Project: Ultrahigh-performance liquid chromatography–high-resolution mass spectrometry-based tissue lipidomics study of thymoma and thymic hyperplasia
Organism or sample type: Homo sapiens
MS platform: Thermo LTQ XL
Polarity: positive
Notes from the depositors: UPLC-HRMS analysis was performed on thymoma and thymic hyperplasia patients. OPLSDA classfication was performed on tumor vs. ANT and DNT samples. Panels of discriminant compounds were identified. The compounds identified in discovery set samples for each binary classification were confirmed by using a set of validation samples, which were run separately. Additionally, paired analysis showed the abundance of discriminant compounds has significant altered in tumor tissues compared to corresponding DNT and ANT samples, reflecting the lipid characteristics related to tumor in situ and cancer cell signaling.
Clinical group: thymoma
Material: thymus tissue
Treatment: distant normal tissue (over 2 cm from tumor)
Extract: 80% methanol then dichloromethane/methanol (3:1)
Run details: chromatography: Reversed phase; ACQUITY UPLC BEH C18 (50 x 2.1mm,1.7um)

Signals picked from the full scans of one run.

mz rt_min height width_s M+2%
786.271 9.49 3.8e3 7 -
821.579 9.49 3.4e3 10 -
314.268 9.49 3.3e3 40 -
786.889 9.49 3.3e3 20 -
787.535 9.51 1.8e4 12 -
196.652 9.51 1.3e4 18 -
797.588 9.51 6.4e3 9 -
786.339 9.51 6.2e3 10 -
942.559 9.51 5.7e3 13 -
196.778 9.51 5.2e3 13 -
824.552 9.51 4.7e3 11 -
786.281 9.51 4.5e3 14 -
786.263 9.51 3.6e3 15 -
786.387 9.52 7.0e3 13 -
786.831 9.52 5.4e3 15 -
840.571 9.52 4.1e3 28 -
787.429 9.52 3.9e3 7 -
786.295 9.52 3.9e3 11 -
786.156 9.52 3.7e3 9 -
114.054 9.52 3.2e3 30 -
786.684 9.54 2.0e4 13 27
786.513 9.54 1.7e4 12 22
786.816 9.54 7.0e3 13 -
537.533 9.54 6.8e3 15 -
196.903 9.54 6.4e3 18 -
786.355 9.54 4.8e3 19 -
429.378 9.54 4.1e3 12 -
786.960 9.54 3.7e3 14 -
789.169 9.54 3.5e3 17 -
275.212 9.54 3.3e3 10 -
787.630 9.56 4.0e4 15 -
786.658 9.56 2.8e4 8 34
809.582 9.56 1.9e4 16 -
790.608 9.56 1.6e4 15 -
786.489 9.56 1.4e4 14 -
196.742 9.56 1.2e4 11 -
787.539 9.56 1.2e4 5 -
198.632 9.56 8.1e3 8 -
787.697 9.56 7.6e3 12 -
970.553 9.56 7.5e3 15 -
786.771 9.56 7.0e3 16 -
786.363 9.56 6.4e3 14 -
786.867 9.56 4.0e3 14 -
946.591 9.56 4.0e3 10 -
966.096 9.56 3.8e3 12 -
786.332 9.56 3.4e3 18 -
787.726 9.57 6.3e3 14 -
786.919 9.57 4.5e3 20 -
721.545 9.57 4.3e3 16 -
682.361 9.59 4.5e3 28 -
198.638 9.61 6.4e3 11 -
794.542 9.61 4.1e3 24 -
196.744 9.62 8.5e3 5 -
194.060 9.62 4.3e3 6 -
103.111 9.66 2.7e4 455 -
786.667 9.66 1.2e4 6 -
658.538 9.68 2.7e4 12 -
660.554 9.68 1.3e4 13 -
577.495 9.68 3.5e3 12 -
686.570 9.69 3.3e4 12 -
688.586 9.69 1.4e4 13 -
790.531 9.69 6.1e3 13 -
794.565 9.71 2.6e4 12 -
540.532 9.71 5.5e3 14 -
745.619 9.71 5.3e3 10 -
198.645 9.71 4.0e3 11 -
740.518 9.71 3.4e3 14 -
517.426 9.71 3.3e3 28 -
661.558 9.73 5.6e3 13 -
198.642 9.73 4.7e3 14 -
689.589 9.74 7.6e3 16 -
750.601 9.74 7.0e3 19 18
820.617 9.74 5.2e3 15 -
712.586 9.76 2.6e4 14 11
624.553 9.76 6.6e3 13 -
768.582 9.76 4.8e3 17 -
768.594 9.76 3.7e3 14 -
884.521 9.76 3.4e3 12 -
684.554 9.78 2.0e4 14 -
596.523 9.78 5.3e3 11 -
796.617 9.78 4.2e3 19 -
158.081 9.78 3.6e3 43 -
758.603 9.80 5.2e3 14 -
198.635 9.83 4.4e3 14 -
294.981 9.85 6.3e3 25 -
145.169 9.87 8.2e4 12 -
776.614 9.87 1.9e4 16 -
196.748 9.87 5.9e3 3 -
733.619 9.92 2.2e4 15 -
196.737 9.92 5.0e3 6 -
622.538 9.92 4.3e3 22 -
180.101 9.94 4.2e3 17 -
123.055 9.96 5.7e4 457 -
117.138 9.98 5.9e4 104 -
640.622 9.98 5.8e4 12 7
650.569 9.98 6.0e3 24 -
111.055 9.98 4.4e3 13 -
116.143 10.00 4.3e4 90 -
141.113 10.00 1.8e4 100 -
522.595 10.00 1.1e4 25 -
734.623 10.00 7.8e3 18 -
718.571 10.05 4.9e3 17 -
634.622 10.09 1.0e4 14 -
689.201 10.09 6.9e3 7 -
100.075 10.09 6.4e3 26 -
589.565 10.09 5.4e3 15 -
109.075 10.11 8.9e3 29 -
686.169 10.11 3.4e3 8 -
837.616 10.11 3.4e3 11 -
770.566 10.12 7.9e3 16 -
744.585 10.12 5.5e3 5 -
744.526 10.14 7.2e3 15 -
196.745 10.14 7.1e3 7 -
685.229 10.14 6.1e3 18 -
748.583 10.16 5.7e4 16 -
744.577 10.16 1.1e4 15 -
836.613 10.16 4.8e3 21 -
158.117 10.16 4.2e3 36 -
684.261 10.16 4.2e3 13 -
832.524 10.16 3.5e3 17 -
745.523 10.16 3.5e3 15 -
812.537 10.16 3.2e3 31 -
860.519 10.18 6.5e3 14 -
686.182 10.18 6.2e3 16 -
948.494 10.18 4.5e3 14 -
745.618 10.19 2.5e4 17 -
766.532 10.19 1.2e4 17 -
603.500 10.19 6.1e3 9 33
740.263 10.19 4.0e3 11 -
714.230 10.21 2.3e4 12 12
545.458 10.21 3.8e3 14 -
678.566 10.21 3.2e3 13 -
196.739 10.23 7.3e3 11 -
603.509 10.23 5.2e3 15 -
356.351 10.23 3.7e3 114 -
684.147 10.23 3.5e3 14 -
790.609 10.23 3.4e3 14 -
750.588 10.25 4.5e3 16 -
684.247 10.25 3.8e3 14 -
143.081 10.25 3.7e3 10 -
331.339 10.26 5.0e3 78 -
666.638 10.26 4.5e3 14 -
658.611 10.26 4.4e3 15 -
198.639 10.28 4.6e3 21 -
685.175 10.28 4.1e3 9 -
196.742 10.30 6.7e3 17 -
797.648 10.32 4.3e3 19 -
550.626 10.37 6.8e3 50 -
198.641 10.37 4.2e3 8 -
531.349 10.39 5.6e3 51 -
196.747 10.41 6.1e3 7 -
144.065 10.44 5.9e3 9 -
796.603 10.44 4.7e3 12 -
802.629 10.48 1.3e4 15 13
816.571 10.48 3.2e3 53 -
771.634 10.50 5.5e3 19 -
201.008 10.50 5.2e3 64 -
196.744 10.52 5.4e3 7 -
768.573 10.54 3.5e3 16 -
586.538 10.55 9.6e3 13 -
196.748 10.57 5.4e3 4 -
662.569 10.59 1.2e4 17 -
704.580 10.59 3.7e3 12 -
558.507 10.59 3.2e3 14 -
596.574 10.63 1.1e4 14 -
596.622 10.63 9.9e3 14 -
634.538 10.63 9.7e3 16 -
596.615 10.63 9.5e3 10 -
196.744 10.65 6.4e3 21 -
596.546 10.65 3.9e3 10 -
734.567 10.66 1.5e4 16 15
810.597 10.66 3.9e3 16 -
822.633 10.66 3.2e3 21 -
688.585 10.68 3.2e4 17 11
480.306 10.68 5.0e3 13 -
198.638 10.68 4.1e3 20 -
597.616 10.68 3.4e3 8 -
599.604 10.70 8.0e3 16 -
589.478 10.70 3.7e3 14 -
597.623 10.70 3.3e3 15 -
612.554 10.72 5.2e4 17 5
660.554 10.72 3.4e4 15 6
584.523 10.72 3.3e4 15 -
784.583 10.72 2.4e4 15 -
796.618 10.72 2.1e4 17 14
596.566 10.72 4.3e3 9 -
158.081 10.72 3.7e3 24 -
196.746 10.74 5.9e3 9 -
187.126 10.75 5.4e3 214 -
715.604 10.77 6.1e3 17 -
130.122 10.77 3.6e3 12 -
794.566 10.79 5.0e3 19 -
524.537 10.79 3.7e3 12 -
686.569 10.81 1.3e4 15 -
714.600 10.85 1.7e4 16 -
145.169 10.86 7.8e4 9 -
628.548 10.88 7.1e3 17 -
596.574 10.88 3.2e3 8 -
770.567 10.92 4.0e4 14 9
800.613 10.94 2.3e4 18 12
730.594 10.94 7.5e3 14 -
196.737 10.94 6.1e3 7 -
752.555 10.94 6.0e3 19 -
702.540 10.95 4.3e3 19 -
150.112 10.99 8.4e3 101 -
111.091 11.03 2.8e4 279 -
595.611 11.03 3.7e3 12 -
838.629 11.05 1.4e4 18 17
151.096 11.05 1.1e4 31 -
732.551 11.05 7.2e3 19 -
116.143 11.07 4.5e4 92 -
125.986 11.07 4.4e3 47 -
104.106 11.08 2.7e4 277 -
116.106 11.08 9.8e3 223 -
143.154 11.08 9.0e3 31 -
550.554 11.08 8.8e3 17 -
798.634 11.10 4.0e3 12 -
112.075 11.14 4.7e3 29 -
738.601 11.21 5.3e3 18 -
640.576 11.23 3.4e4 15 -
663.475 11.23 5.1e3 19 -
772.620 11.25 6.5e4 16 9
478.291 11.25 1.8e4 13 -
146.173 11.25 4.2e3 14 -
631.467 11.27 1.0e4 16 -
196.744 11.27 6.0e3 25 -
638.592 11.27 3.8e3 19 -
615.494 11.29 3.4e4 13 7
636.538 11.38 6.4e3 19 -
664.566 11.38 3.7e3 21 -
638.551 11.38 3.3e3 16 -
196.741 11.40 5.9e3 20 -
689.490 11.40 5.3e3 16 -
688.605 11.41 6.3e3 23 -
658.486 11.41 5.8e3 15 -
601.509 11.41 4.5e3 13 -
764.616 11.41 4.1e3 10 -
641.509 11.43 3.3e4 15 -
660.575 11.43 4.1e3 19 -
637.581 11.43 3.8e3 13 -
765.620 11.43 3.4e3 9 -
704.556 11.47 3.4e3 16 -
657.483 11.49 1.2e4 16 -
667.594 11.49 5.5e3 14 -
692.615 11.49 5.1e3 15 -
642.512 11.50 1.2e4 16 -
198.640 11.52 3.8e3 16 -
318.299 11.56 6.0e3 25 -
754.571 11.56 4.4e3 22 -
638.558 11.58 1.6e4 9 -
728.556 11.60 1.9e4 19 -
129.101 11.60 3.8e3 11 -
762.566 11.63 3.4e3 14 -
611.606 11.67 5.9e3 15 -
566.548 11.72 1.7e4 20 -
762.623 11.72 5.3e3 21 -
762.572 11.72 3.7e3 11 -
788.572 11.74 6.1e3 14 -
784.580 11.74 3.3e3 21 -
796.581 11.78 1.0e4 19 22
628.548 11.80 4.9e3 34 -
946.767 11.80 3.9e3 8 -
789.649 11.81 6.6e3 10 -
789.581 11.81 5.2e3 6 -
198.634 11.81 4.6e3 21 -
829.597 11.81 3.7e3 21 -
788.540 11.83 5.6e3 9 -
788.682 11.83 5.2e3 10 -
788.690 11.83 4.8e3 21 -
781.616 11.83 3.7e3 18 -
810.595 11.85 8.6e3 21 -
788.699 11.85 3.7e3 15 -
788.583 11.87 1.3e4 22 20
788.549 11.87 4.6e3 18 -
904.580 11.87 4.0e3 18 -
838.629 11.87 3.5e3 19 -
197.156 11.90 3.4e3 22 -
196.747 11.92 6.2e3 14 -
811.597 11.92 4.9e3 15 -
788.664 11.94 7.9e3 13 -
654.564 11.94 7.1e3 22 -
196.744 11.96 6.7e3 13 -
788.559 11.96 5.2e3 15 -
102.129 11.96 4.1e3 8 -
592.564 11.98 8.9e3 16 -
198.636 11.98 4.6e3 29 -
855.612 11.99 3.2e3 24 -
788.568 12.03 4.8e3 9 -
643.632 12.03 4.6e3 56 -
655.568 12.07 3.7e3 21 -
788.672 12.08 3.3e3 9 -
578.585 12.10 5.4e3 18 -
196.748 12.10 5.3e3 5 -
144.065 12.12 3.9e3 12 -
662.569 12.14 9.1e3 18 -
690.600 12.14 8.0e3 17 -
117.138 12.16 6.0e4 49 -
814.629 12.16 4.2e4 36 11
150.112 12.16 1.2e4 39 -
598.574 12.16 7.5e3 78 -
594.579 12.16 7.5e3 17 -
198.637 12.16 4.4e3 13 -
730.571 12.16 3.6e3 15 -
186.043 12.23 1.5e4 250 -
116.143 12.27 4.7e4 26 -
100.111 12.31 2.3e4 272 -
646.611 12.33 2.0e4 19 9
113.070 12.33 7.2e3 67 -
384.934 12.33 5.3e3 316 -
626.569 12.33 4.2e3 19 -
178.036 12.34 3.7e3 99 -
272.937 12.34 3.6e3 141 -
115.122 12.36 3.1e4 279 -
212.149 12.36 9.0e3 80 -
198.635 12.36 3.8e3 31 -
130.158 12.38 2.9e4 282 -
196.737 12.40 5.3e3 6 -
652.584 12.40 5.0e3 22 -
624.553 12.42 3.4e3 24 -
171.149 12.47 5.1e4 565 -
125.107 12.47 2.5e4 289 -
196.154 12.47 6.3e3 15 -
620.595 12.49 1.9e4 20 -
720.551 12.49 3.5e3 20 -
652.548 12.51 4.5e3 19 -
116.143 12.53 4.7e4 15 -
680.580 12.53 1.4e4 18 13
118.141 12.53 3.3e3 9 -
145.169 12.62 8.1e4 21 -
117.102 12.62 3.6e3 19 -
610.622 12.64 9.8e3 20 -
565.564 12.64 5.3e3 12 -
175.163 12.66 5.6e3 26 -
139.122 12.68 7.8e3 96 -
746.591 12.68 3.9e3 9 -
772.581 12.70 6.4e3 37 -
776.613 12.70 5.5e3 22 -
273.493 12.70 4.3e3 32 -
173.201 12.70 3.9e3 27 -
166.086 12.72 4.9e3 25 -
768.547 12.73 6.2e3 18 -
116.081 12.73 6.1e3 122 -
706.594 12.75 7.8e3 26 -
777.616 12.75 3.7e3 20 -
460.267 12.81 9.1e3 269 -
196.746 12.81 4.6e3 7 -
198.634 12.81 3.8e3 20 -
240.180 12.85 5.5e3 83 -
158.117 12.85 4.5e3 12 -
707.598 12.85 3.4e3 62 -
117.138 12.88 5.7e4 4 -
118.122 12.88 5.3e3 8 -
114.091 12.90 8.0e3 136 -
274.274 12.94 3.4e4 370 -
149.128 12.94 3.4e3 7 -
116.143 12.96 4.9e4 62 -
275.277 12.99 4.1e3 149 -
144.065 13.01 5.0e3 18 -
117.146 13.01 3.4e3 6 -
832.236 13.01 3.3e3 80 -
196.745 13.03 4.8e3 10 -
117.138 13.09 6.0e4 16 -
761.649 13.09 5.7e3 24 -
228.149 13.11 6.2e3 120 -
680.579 13.13 8.7e3 20 -
143.154 13.13 8.7e3 81 -
246.242 13.15 3.3e3 76 -
131.117 13.16 4.0e3 17 -
668.652 13.24 8.2e3 18 -
143.081 13.24 3.3e3 61 -
117.138 13.26 5.5e4 6 -
265.007 13.26 6.2e3 227 -
128.070 13.26 5.7e3 31 -
831.691 13.26 5.5e3 23 -
198.628 13.28 3.5e3 8 -
704.579 13.31 7.3e3 14 -
102.125 13.31 5.1e3 7 -
196.738 13.33 5.4e3 7 -
732.611 13.35 2.1e4 18 13
763.213 13.37 1.2e4 17 -
758.246 13.37 5.2e3 17 -
161.070 13.37 3.6e3 10 -
786.250 13.42 4.6e4 17 36
196.743 13.42 6.0e3 51 -
809.228 13.42 3.5e3 14 -
759.256 13.44 3.4e3 12 -
758.191 13.46 4.2e3 15 -
759.189 13.46 3.3e3 17 -
790.243 13.46 3.3e3 20 -
773.651 13.48 8.1e4 22 9
198.631 13.48 4.5e3 15 -
126.054 13.53 1.2e4 284 -
196.742 13.57 5.1e3 6 -
316.963 13.61 3.5e3 32 -
802.628 13.63 6.0e3 20 -
196.747 13.63 5.3e3 9 -
198.636 13.65 4.2e3 16 -
139.049 13.66 5.3e3 21 -
218.211 13.66 4.0e3 47 -
145.169 13.76 7.3e4 38 -
